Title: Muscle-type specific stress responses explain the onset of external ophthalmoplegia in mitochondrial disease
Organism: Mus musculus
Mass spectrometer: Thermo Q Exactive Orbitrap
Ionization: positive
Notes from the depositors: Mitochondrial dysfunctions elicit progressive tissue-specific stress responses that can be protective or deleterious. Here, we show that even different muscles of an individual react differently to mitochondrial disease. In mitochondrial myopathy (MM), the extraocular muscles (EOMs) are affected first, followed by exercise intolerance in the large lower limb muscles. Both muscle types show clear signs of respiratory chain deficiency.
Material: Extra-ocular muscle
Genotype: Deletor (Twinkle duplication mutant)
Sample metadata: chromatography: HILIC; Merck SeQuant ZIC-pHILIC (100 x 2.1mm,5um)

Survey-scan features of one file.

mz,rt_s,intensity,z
234.206,413,1.9e5,-
98.096,413,1.6e5,-
172.097,413,1.3e5,-
200.054,413,1.0e5,-
186.149,413,8.5e4,-
87.055,413,8.2e4,-
213.094,413,8.1e4,-
154.072,415,2.5e5,-
307.151,415,2.4e5,-
59.073,415,1.1e5,-
241.107,415,8.6e4,-
202.144,415,8.4e4,-
159.028,416,1.9e6,1
121.072,416,1.8e6,-
102.066,416,1.2e6,-
295.066,416,9.7e5,-
197.113,416,8.5e5,-
178.072,416,4.9e5,-
217.118,416,2.0e5,-
224.114,416,1.5e5,-
188.128,416,1.4e5,-
306.264,416,1.3e5,-
132.138,416,1.3e5,-
714.468,416,8.3e4,-
119.035,417,4.8e5,-
311.040,417,3.7e5,-
137.056,417,2.9e5,-
160.062,417,2.0e5,-
274.081,417,1.8e5,-
330.123,417,1.6e5,-
423.183,417,1.4e5,-
201.123,417,1.0e5,-
294.155,417,9.4e4,-
137.050,418,1.3e6,-
88.076,418,1.3e6,1
187.108,418,8.1e5,-
137.039,418,7.1e5,-
137.088,418,4.0e5,-
222.170,418,1.6e5,-
55.029,418,1.4e5,-
123.057,418,8.4e4,-
130.050,419,1.0e6,1
182.104,419,3.4e5,-
199.180,419,8.4e4,-
182.190,419,8.2e4,-
235.154,419,8.0e4,-
137.063,420,1.3e5,-
296.070,420,1.1e5,-
84.081,420,1.0e5,-
180.102,422,8.8e4,-
246.243,423,5.8e5,-
232.154,423,5.6e5,-
197.078,423,4.5e5,-
246.206,423,4.2e5,-
174.149,423,3.8e5,-
266.151,423,3.1e5,-
302.196,423,2.8e5,-
137.090,423,2.1e5,-
274.274,423,1.6e5,-
118.082,423,1.5e5,-
191.085,423,1.5e5,-
408.209,423,1.4e5,-
200.128,423,1.3e5,-
191.128,423,1.0e5,-
76.076,424,1.8e6,-
132.102,424,1.2e6,-
198.087,424,4.2e5,-
190.082,424,2.3e5,-
154.063,425,1.2e5,-
85.028,425,7.6e4,-
62.037,426,1.1e6,-
121.067,426,1.0e5,-
338.254,426,8.6e4,-
61.052,427,3.9e5,-
327.141,427,1.3e5,-
353.145,427,1.2e5,-
61.090,427,1.1e5,-
61.027,429,3.6e5,-
176.139,429,1.8e5,-
95.024,429,9.7e4,-
344.110,429,8.5e4,-
268.104,430,1.4e6,-
82.053,430,1.3e6,-
192.159,430,7.2e5,-
200.045,430,1.3e5,-
203.074,430,8.6e4,-
112.050,431,4.5e5,-
197.059,431,2.4e5,-
85.028,431,1.7e5,-
241.079,431,9.3e4,-
62.037,432,1.2e6,-
219.097,432,3.2e5,-
122.069,432,2.1e5,-
144.096,432,1.7e5,-
144.107,432,1.6e5,-
103.070,432,1.5e5,-
78.066,432,1.1e5,-
341.157,432,7.6e4,-
191.103,433,5.7e5,-
126.077,433,1.5e5,-
